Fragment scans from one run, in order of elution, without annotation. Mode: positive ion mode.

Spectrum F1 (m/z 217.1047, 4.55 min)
113.072	4
176.025	3
177.010	4
193.977	4
195.092	5
198.959	6
200.001	5
203.946	8
217.104	100

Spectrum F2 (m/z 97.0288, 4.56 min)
97.008	100

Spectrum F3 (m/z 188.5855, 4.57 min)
134.941	18
134.960	6
143.998	23
162.009	25
162.055	8
163.959	28
170.963	100
172.957	19
173.008	5

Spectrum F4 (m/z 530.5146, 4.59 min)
247.929	31
253.910	33
321.852	35
467.836	34
469.472	39
488.811	34
498.489	72
498.999	52
507.496	100
529.010	34

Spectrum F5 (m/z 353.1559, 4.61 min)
284.864	8
303.914	8
308.903	11
308.926	10
323.881	11
332.914	10
339.050	9
341.014	9
343.386	8
353.158	100

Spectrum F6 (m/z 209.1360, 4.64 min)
85.105	18
152.956	16
182.097	16
186.958	12
187.958	35
191.123	55
200.110	24
200.134	85
200.947	34
209.135	100

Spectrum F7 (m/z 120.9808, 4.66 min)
84.960	100
102.025	10
102.969	79
120.983	14

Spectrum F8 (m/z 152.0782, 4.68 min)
84.960	50
92.953	95
112.086	71
114.038	80
129.064	98
138.021	100
138.064	77

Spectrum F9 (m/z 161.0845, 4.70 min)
84.961	49
120.978	20
125.983	19
138.972	8
139.979	15
143.999	100
149.980	13

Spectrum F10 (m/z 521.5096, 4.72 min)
404.488	11
480.490	10
498.487	37
498.997	22
499.492	12
507.499	100
508.010	13
508.503	9
516.501	23
519.310	13

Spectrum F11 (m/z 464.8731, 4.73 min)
264.849	41
352.249	40
374.819	37
410.830	41
428.859	43
438.835	39
446.858	58
447.860	58
448.849	50
464.875	100

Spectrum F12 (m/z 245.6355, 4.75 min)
152.952	19
203.996	30
212.972	19
222.012	37
223.119	32
225.130	18
232.124	52
234.127	100
240.019	57
243.131	96

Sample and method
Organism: Homo sapiens
Mass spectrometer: maXis
This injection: clinical group: healthy; extract: ethanol-water 1:1; method: C18 reverse phase, ESI positive, maXis; material: facial skin swab
Data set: Shiseido skin samples
